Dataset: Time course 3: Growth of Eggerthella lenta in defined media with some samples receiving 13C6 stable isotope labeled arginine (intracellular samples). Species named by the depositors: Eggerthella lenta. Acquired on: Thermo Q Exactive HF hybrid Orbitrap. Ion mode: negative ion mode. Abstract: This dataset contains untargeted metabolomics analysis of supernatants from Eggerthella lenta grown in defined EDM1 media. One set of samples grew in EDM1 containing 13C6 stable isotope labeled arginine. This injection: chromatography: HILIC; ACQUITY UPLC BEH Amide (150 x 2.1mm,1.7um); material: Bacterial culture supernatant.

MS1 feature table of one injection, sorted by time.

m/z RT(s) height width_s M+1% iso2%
272.8834 456 3.1e4 6 - -
119.9470 456 2.7e4 14 - -
104.9539 456 2.2e4 9 - -
235.9537 456 1.2e4 4 - -
184.9160 457 8.1e4 52 - -
172.9580 457 5.8e4 13 - -
375.8783 457 3.1e4 14 - -
128.0096 457 1.6e4 21 - -
91.0000 457 1.5e4 9 - -
117.0144 457 1.3e4 6 - -
116.0134 457 8.8e3 6 - -
306.8234 457 7.6e3 5 - -
443.8660 457 2.1e4 12 - -
117.0227 457 1.8e4 6 - -
185.9161 457 1.0e4 36 - -
133.9237 457 8.0e3 10 - -
322.9142 458 1.1e4 16 - -
511.8532 458 1.0e4 13 - -
273.8836 458 1.0e4 14 - -
390.9017 459 9.8e3 9 - -
85.9997 459 7.3e3 18 - -
371.9013 459 3.0e4 11 - -
330.8994 459 2.0e4 15 - -
238.9319 459 1.9e4 12 - -
303.9139 459 1.5e4 19 - -
100.9517 460 6.5e4 6 - -
144.9542 460 5.2e4 10 - -
100.9376 460 2.9e4 23 - -
128.0617 460 2.2e4 22 - -
193.0700 460 2.0e4 70 - -
469.9138 460 1.6e4 7 - -
196.0230 460 1.5e4 9 - -
507.8765 460 1.3e4 8 - -
332.9224 460 1.1e4 8 - -
160.0615 460 1.0e4 18 - -
264.9346 460 9.5e3 11 - -
96.0092 460 9.1e3 35 - -
308.9165 460 8.7e3 7 - -
102.9339 460 7.4e3 4 - -
100.9300 461 2.4e4 15 - -
306.9194 461 2.0e4 9 - -
400.9098 461 1.1e4 8 - -
181.9765 461 1.0e4 9 - -
255.1352 461 8.1e3 6 - -
90.9874 462 5.1e4 5 - -
656.8864 462 3.3e4 4 - -
133.0507 462 3.2e4 32 - -
464.8793 462 2.6e4 9 - -
410.8611 462 1.9e4 9 - -
724.8739 462 1.8e4 4 - -
466.8742 462 1.4e4 9 - -
164.0354 462 1.1e4 34 - -
546.8365 462 9.8e3 8 - -
537.9011 462 9.7e3 5 - -
84.9908 462 9.1e3 16 - -
530.8661 463 4.7e4 6 - -
98.9069 463 4.1e4 96 - -
320.8910 463 3.6e4 10 - -
598.8542 463 3.4e4 4 - -
333.9384 463 3.0e4 8 - -
342.8730 463 2.9e4 9 - -
131.0350 463 2.7e4 6 - -
144.9168 463 2.5e4 33 - -
532.8673 463 2.2e4 5 - -
265.9507 463 2.2e4 8 - -
401.9260 463 2.1e4 9 - -
156.0304 463 2.0e4 57 - -
398.8869 463 2.0e4 9 - -
126.0309 463 2.0e4 11 - -
439.8890 463 1.9e4 7 - -
117.0558 463 1.7e4 20 - -
117.0144 463 1.6e4 4 - -
374.9069 463 1.4e4 9 - -
388.8786 463 1.4e4 9 - -
147.9470 463 1.3e4 19 - -
274.8853 463 1.3e4 9 - -
666.8413 463 1.2e4 4 - -
393.8947 463 1.2e4 6 - -
142.8967 463 1.1e4 75 - -
600.8546 463 1.1e4 6 - -
435.8949 463 1.0e4 6 - -
510.8821 463 9.0e3 4 - -
462.8789 464 6.5e4 7 - -
252.9036 464 2.6e4 31 - -
117.0429 464 1.9e4 13 - -
478.8484 464 1.8e4 9 - -
100.9048 464 1.4e4 7 - -
92.0255 464 1.1e4 35 - -
144.9332 464 9.4e3 17 - -
324.9084 464 9.2e3 13 - -
113.9485 464 6.7e3 9 - -
392.8958 464 1.6e4 12 - -
386.8610 464 7.1e3 7 - -
99.9076 464 6.9e3 15 - -
130.9922 466 1.3e4 9 - -
406.8470 466 1.2e4 26 - -
158.0460 466 1.1e4 21 - -
175.9087 466 1.0e4 18 - -
189.0883 466 9.0e3 6 - -
358.8415 466 8.9e3 6 - -
100.9052 466 8.9e3 7 - -
200.0931 466 8.7e3 19 - -
173.0820 466 8.1e3 9 - -
256.9208 466 7.4e3 4 - -
275.8800 467 2.0e4 56 - -
474.8349 467 1.4e4 28 - -
307.8564 467 1.2e4 35 - -
212.9895 467 9.4e3 39 - -
508.7836 467 8.2e3 3 - -
143.0351 467 8.2e3 11 - -
190.9239 467 8.0e3 8 - -
257.9133 467 7.8e3 3 - -
92.9290 467 6.9e3 12 - -
102.9488 468 4.5e4 94 - -
386.8417 468 2.7e4 47 - -
225.8975 468 1.9e4 9 - -
178.9033 468 1.8e4 39 - -
183.9344 468 1.7e4 23 - -
101.9415 468 1.6e4 21 - -
244.8489 468 1.6e4 19 - -
128.0620 468 1.4e4 29 - -
194.8978 468 1.4e4 38 - -
173.9699 468 1.3e4 9 - -
158.9391 468 1.2e4 19 - -
340.8363 468 1.1e4 39 - -
277.8770 468 1.0e4 16 - -
486.8019 468 8.9e3 20 - -
174.8642 468 7.9e3 9 - -
159.0663 468 7.7e3 14 - -
132.0605 468 7.7e3 14 - -
95.0252 468 7.6e3 32 - -
138.0197 468 7.2e3 16 - -
115.8986 469 7.7e4 11 - -
165.8945 469 4.2e4 79 - -
192.9115 469 2.4e4 31 - -
144.9433 469 1.9e4 79 - -
336.8593 469 1.6e4 9 - -
121.9047 469 1.3e4 12 - -
147.9391 469 9.2e3 13 - -
219.9503 469 8.6e3 14 - -
200.8512 469 8.4e3 4 - -
126.8811 469 7.4e3 6 - -
408.8238 469 3.1e4 39 - -
196.9031 469 1.7e4 17 - -
236.8705 469 1.0e4 4 - -
417.8553 469 9.7e3 5 - -
175.8875 469 8.9e3 13 - -
436.8189 469 8.2e3 9 - -
225.9057 469 6.8e3 22 - -
274.8913 470 1.4e4 9 - -
316.8748 470 1.4e4 30 - -
189.8891 470 8.2e3 71 - -
279.8569 470 7.2e3 12 - -
345.8941 470 7.0e3 6 - -
182.8715 471 8.2e3 15 - -
306.8234 471 7.2e3 18 - -
199.8512 472 3.5e4 63 - -
164.8976 472 1.9e4 25 - -
174.8872 472 1.8e4 13 - -
146.9317 472 1.3e4 13 - -
201.9577 472 1.1e4 15 - -
354.8290 472 1.0e4 23 - -
336.8915 472 9.7e3 38 - -
138.9070 472 9.3e3 12 - -
105.0194 472 9.2e3 5 - -
116.2729 472 7.4e3 10 - -
103.9203 472 7.4e3 6 - -
115.8968 472 7.3e4 6 - -
115.9424 472 5.9e4 6 - -
100.9359 472 5.5e4 3 13 -
100.9142 472 4.5e4 4 - -
256.8465 472 3.9e4 29 27 -
224.9087 472 3.0e4 27 - -
472.8344 472 2.4e4 25 - -
232.9446 472 1.6e4 12 - -
372.8083 472 1.6e4 4 - -
61.9790 472 1.5e4 9 - -
161.9357 472 1.1e4 31 - -
124.9550 472 8.9e3 9 - -
275.8879 472 8.9e3 22 - -
261.8513 472 8.8e3 6 - -
113.0246 472 8.0e3 8 - -
259.9184 472 6.8e3 4 - -
100.9525 473 5.3e4 13 - -
216.8539 473 5.3e4 26 - -
200.8590 473 4.3e4 22 - -
132.9002 473 2.6e4 8 - -
117.0433 473 1.7e4 29 - -
189.9213 473 1.6e4 33 - -
385.8733 473 1.4e4 13 - -
335.9123 473 1.2e4 20 - -
92.9290 473 1.2e4 9 - -
324.9084 473 1.1e4 6 - -
128.0717 473 1.1e4 8 - -
116.0583 473 1.1e4 33 - -
290.8541 473 1.0e4 42 - -
122.0248 473 9.6e3 17 - -
91.0302 473 8.8e3 11 - -
333.8966 473 7.2e3 13 - -
99.9443 473 6.9e3 21 - -
91.0200 474 5.3e4 9 - -
173.9676 474 1.1e4 18 - -
82.9720 474 8.4e3 20 - -
115.9161 475 3.5e4 22 - -
100.9051 475 8.6e3 9 - -
540.8225 475 7.4e3 4 - -
144.9568 476 3.7e4 6 - -
116.9527 476 2.7e4 6 - -
403.8790 476 2.0e4 29 - -
116.9969 476 1.4e4 8 - -
128.0088 476 1.3e4 23 - -
201.8593 476 1.2e4 25 - -
116.0589 476 1.1e4 15 - -
161.9031 476 1.1e4 16 - -
256.9209 476 9.5e3 11 - -
162.9139 476 8.4e3 12 - -
112.0235 476 7.8e3 9 - -
212.0207 477 1.0e4 6 - -
239.8716 477 8.5e3 28 - -
98.9720 477 6.7e3 7 - -
223.8726 478 7.8e3 4 - -
166.8946 478 6.9e3 6 - -
90.9885 478 4.0e4 6 - -
61.9975 478 2.1e4 12 - -
100.9530 479 4.3e4 17 - -
212.1336 479 1.2e4 31 - -
231.8701 479 1.1e4 13 - -
200.8513 479 7.3e3 16 - -
273.8913 480 6.4e4 65 - -
135.8948 480 5.1e4 38 - -
119.9076 480 5.0e4 29 - -
202.9291 480 4.4e4 42 - -
294.8312 480 4.2e4 38 - -
185.9113 480 1.6e4 24 - -
191.9323 480 1.3e4 28 - -
116.0123 480 1.1e4 34 - -
340.7964 480 8.5e3 34 - -
85.9997 480 7.3e3 19 - -
160.9356 480 6.5e4 97 - -
229.9012 480 6.3e4 79 - -
335.8914 480 6.3e4 41 - -
192.9002 480 3.2e4 88 - -
140.9861 480 2.4e4 17 - -
325.8625 480 2.3e4 71 - -
147.9271 480 2.2e4 31 - -
206.9061 480 1.9e4 7 - -
159.9392 480 1.8e4 38 - -
237.8714 480 1.6e4 50 - -
217.8542 480 1.3e4 29 - -
218.8537 480 1.2e4 18 - -
230.9015 480 1.1e4 20 - -
202.9066 480 1.1e4 90 - -
100.0405 480 1.1e4 8 - -
118.0298 480 1.0e4 24 - -
164.0355 480 1.0e4 10 - -
410.8243 480 9.1e3 23 - -
197.8522 480 8.5e3 7 - -
125.9259 480 8.0e3 22 - -
388.8421 481 1.5e4 27 - -
173.8843 481 1.2e4 25 - -
311.8338 481 8.0e3 31 - -
322.9142 481 7.8e3 6 - -
116.8979 481 7.7e3 33 - -
292.8367 481 7.7e3 6 - -
144.8921 482 3.9e4 12 - -
116.9055 482 3.3e4 23 - -
209.9192 482 1.9e4 95 - -
196.8773 482 1.5e4 24 - -
295.8314 482 1.3e4 25 - -
100.9050 482 1.3e4 4 - -
404.8467 482 1.2e4 8 - -
284.8414 482 1.1e4 13 - -
124.0403 482 8.8e3 19 - -
286.8415 482 8.4e3 23 - -
144.9325 482 8.4e3 6 - -
138.0197 482 7.9e3 26 - -
88.0405 483 2.3e4 83 - -
154.9657 483 1.2e4 3 - -
162.9313 483 1.1e4 13 - -
191.9285 483 1.1e4 13 - -
119.0248 483 1.0e4 9 - -
214.8595 483 1.0e4 22 - -
152.9256 483 9.8e3 22 - -
124.9550 483 9.7e3 61 - -
540.8214 483 8.4e3 4 - -
436.8193 483 7.1e3 15 - -
161.9137 483 6.5e4 56 - -
100.9517 483 3.7e4 20 - -
137.8919 483 1.7e4 44 - -
183.0824 483 8.5e3 10 - -
238.9131 483 7.5e3 19 - -
160.0616 483 7.3e3 10 - -
238.8703 484 1.4e4 48 - -
92.9290 484 8.9e3 31 - -
173.9699 484 7.7e3 10 - -
190.9237 485 8.6e3 17 - -
112.9635 485 2.0e4 47 - -
100.9378 485 1.8e4 16 - -
212.0176 485 1.5e4 36 - -
228.9048 485 1.0e4 86 - -
173.8841 485 9.8e3 39 - -
277.8770 485 9.3e3 17 - -
236.9297 485 8.7e3 18 - -
89.9258 485 7.7e3 12 - -
135.9025 485 7.4e3 16 - -
115.9427 486 6.5e4 4 - -
240.8711 486 1.9e4 57 - -
159.0664 486 6.9e3 19 - -
148.0438 487 2.8e4 23 - -
128.0630 487 9.5e3 9 - -
142.9442 487 7.3e3 10 - -
196.8533 488 3.0e4 76 - -
100.9048 488 1.1e4 15 - -
105.0194 488 9.2e3 26 - -
145.9418 488 9.1e3 29 - -
163.9135 488 7.8e3 11 - -
234.8724 488 1.5e4 23 - -
123.0088 488 1.4e4 31 - -
232.9446 488 1.2e4 5 - -
116.0128 488 1.0e4 7 - -
100.0405 488 7.7e3 17 - -
240.9111 489 1.5e4 66 - -
218.9636 489 1.1e4 9 - -
231.9993 489 1.1e4 13 - -
126.8811 489 7.5e3 13 - -
138.9877 490 6.9e3 7 - -
194.8558 491 3.5e4 75 - -
108.9356 491 2.2e4 92 - -
217.9011 491 9.6e3 17 - -
256.9207 491 6.8e3 4 - -
138.9707 492 1.8e4 3 - -
210.0596 492 7.5e3 10 - -
138.8900 492 7.4e3 8 - -
176.8843 492 7.1e3 35 - -
116.9320 493 1.4e4 13 - -
186.0385 493 6.9e3 4 - -
173.8289 494 1.2e4 31 - -
435.8947 495 9.6e3 15 - -
215.0101 495 9.5e3 59 - -
257.8468 495 8.4e3 8 - -
351.8682 495 7.0e3 26 - -
100.9149 496 2.2e4 23 - -
212.0206 496 1.2e4 5 - -
212.0634 496 9.8e3 15 - -
186.8882 496 8.6e3 90 - -
146.9344 497 1.8e4 5 - -
486.8026 497 7.5e3 5 - -
322.9141 497 7.8e3 14 - -
231.9958 498 1.7e4 26 - -
242.8733 498 9.6e3 63 - -
143.9521 498 9.4e3 30 - -
256.9208 498 8.8e3 48 - -
136.0404 498 8.5e3 39 - -
384.8974 498 8.4e3 35 - -
148.9103 498 8.4e3 41 - -
249.9424 498 8.0e3 12 - -
92.0255 498 7.7e3 37 - -
306.9194 498 7.6e3 8 - -
143.0350 498 7.3e3 5 - -
168.9866 498 6.9e3 9 - -
316.9095 499 2.7e4 43 - -
115.9168 499 1.7e4 11 - -
231.8648 499 1.4e4 13 - -
333.9386 499 1.4e4 13 - -
128.0089 499 1.2e4 23 - -
221.8748 499 1.1e4 14 - -
146.9592 499 1.1e4 7 - -
182.8715 499 1.1e4 39 - -
300.9203 499 1.0e4 57 - -
164.0354 499 9.9e3 13 - -
140.9862 500 3.5e4 79 - -
188.9333 500 3.4e4 85 - -
146.9329 500 2.5e4 30 - -
197.8901 500 2.3e4 26 - -
203.9369 500 1.1e4 33 - -
84.0091 500 9.3e3 66 - -
170.9443 500 9.0e3 65 - -
187.9355 500 8.4e3 12 - -
134.8978 500 8.0e3 9 - -
173.0820 500 7.6e3 11 - -
98.9721 500 7.4e3 19 - -
233.9303 500 4.7e4 50 - -
165.0226 500 1.7e4 41 - -
185.9160 500 6.9e3 35 - -
100.9357 501 2.2e4 8 - -
417.8552 501 1.5e4 47 - -
116.9334 501 1.3e4 5 - -
112.9902 501 1.2e4 35 - -
387.1149 502 3.5e4 3 - -
233.9361 502 3.1e4 46 - -
182.8967 502 1.9e4 49 - -
185.9475 502 1.8e4 32 - -
142.9443 502 9.1e3 31 - -
186.1137 502 7.9e3 22 - -
464.8795 502 7.5e3 11 - -
187.9472 502 7.0e3 11 - -
398.8873 502 7.0e3 10 - -
200.8513 502 6.8e3 33 - -
279.8567 502 6.7e3 6 - -
404.1051 503 1.4e4 3 - -
